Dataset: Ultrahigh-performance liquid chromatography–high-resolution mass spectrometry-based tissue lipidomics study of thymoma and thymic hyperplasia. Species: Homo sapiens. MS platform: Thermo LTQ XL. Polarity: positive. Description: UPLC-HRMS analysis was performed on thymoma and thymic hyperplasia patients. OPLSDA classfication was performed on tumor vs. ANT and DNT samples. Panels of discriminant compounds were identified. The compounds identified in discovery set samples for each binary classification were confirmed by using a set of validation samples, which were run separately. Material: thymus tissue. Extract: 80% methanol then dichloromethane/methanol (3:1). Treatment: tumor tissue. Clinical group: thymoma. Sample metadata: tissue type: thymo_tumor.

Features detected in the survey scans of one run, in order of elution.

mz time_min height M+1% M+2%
708.613 14.88 4.9e4 37 -
656.581 14.88 2.3e4 46 -
674.644 14.88 2.0e4 - -
251.144 14.88 1.5e4 - -
836.653 14.88 1.3e4 - -
736.644 14.88 1.3e4 55 -
896.710 14.89 3.6e4 59 15
710.629 14.89 1.9e4 49 -
734.627 14.89 1.2e4 65 -
205.075 14.91 1.7e4 - -
198.131 14.93 1.9e4 - -
866.698 14.93 1.9e4 70 -
200.007 14.93 1.2e4 - -
828.646 14.94 1.6e4 54 -
676.623 14.96 1.9e4 44 -
802.631 14.99 5.2e4 32 14
906.258 14.99 4.3e4 71 58
812.697 15.00 9.0e4 - -
620.633 15.02 4.4e4 31 -
650.646 15.02 3.2e4 49 -
1024.772 15.02 2.7e4 60 -
1048.829 15.04 1.3e4 81 -
794.685 15.04 1.3e4 64 -
1050.846 15.07 1.3e4 71 -
662.644 15.08 2.1e4 50 -
250.956 15.10 3.0e4 - -
874.652 15.10 1.4e4 42 -
1074.846 15.10 1.1e4 - -
636.629 15.12 5.3e4 39 -
830.700 15.15 9.2e4 39 11
422.303 15.15 8.0e4 - -
906.730 15.15 5.2e4 51 14
429.418 15.15 1.1e4 - -
111.091 15.15 1.1e4 - -
856.714 15.16 3.2e4 49 22
384.337 15.16 2.4e4 32 -
862.667 15.16 1.4e4 48 -
429.392 15.16 1.1e4 - -
668.619 15.18 1.7e4 35 -
804.683 15.18 1.2e4 64 40
170.066 15.20 4.7e4 - -
642.602 15.20 3.8e4 38 9
760.643 15.20 1.5e4 - -
906.775 15.20 1.5e4 64 -
647.557 15.20 1.2e4 42 -
679.707 15.21 3.0e4 - -
836.651 15.21 1.5e4 56 -
311.014 15.23 6.8e4 - -
608.633 15.26 4.0e4 29 -
680.710 15.26 1.2e4 - -
812.655 15.28 6.4e4 43 13
684.613 15.28 2.8e4 - -
948.740 15.28 2.4e4 60 23
846.291 15.29 2.2e4 75 57
840.685 15.29 1.6e4 60 -
898.725 15.31 2.7e4 - -
738.660 15.33 1.5e4 40 -
676.660 15.33 1.2e4 67 -
736.644 15.34 4.8e4 40 -
710.629 15.34 3.9e4 45 -
872.709 15.34 3.7e4 49 17
904.759 15.34 2.2e4 56 -
764.676 15.34 1.9e4 49 -
1000.771 15.34 1.4e4 56 -
1052.786 15.34 1.2e4 72 -
846.693 15.34 1.1e4 - -
922.725 15.36 2.4e4 59 -
429.396 15.36 1.6e4 - -
930.774 15.36 1.3e4 60 -
899.729 15.37 1.4e4 - -
198.131 15.37 1.4e4 - -
981.277 15.37 1.1e4 62 -
1026.788 15.39 5.5e4 56 46
1055.807 15.42 1.6e4 - -
762.659 15.44 2.4e4 50 -
125.107 15.44 1.7e4 - -
429.418 15.44 1.2e4 - -
1052.804 15.47 4.3e4 75 62
113.107 15.50 1.8e4 - -
522.560 15.52 1.3e4 32 -
221.060 15.54 2.1e4 - -
1002.787 15.55 2.6e4 67 -
883.768 15.58 2.9e4 - -
888.764 15.58 2.7e4 - -
431.411 15.58 2.5e4 - -
914.779 15.58 1.8e4 - -
903.661 15.60 7.6e4 53 -
910.764 15.60 5.3e4 72 25
887.686 15.60 3.2e4 57 26
862.748 15.60 1.4e4 - -
814.557 15.60 1.3e4 - -
385.343 15.60 1.2e4 - -
384.334 15.62 2.5e4 - -
896.711 15.62 2.3e4 56 -
814.690 15.62 2.3e4 - -
198.133 15.62 1.7e4 - -
889.766 15.63 1.8e4 - -
915.782 15.63 1.2e4 - -
788.675 15.65 3.1e4 54 -
384.337 15.65 2.5e4 - -
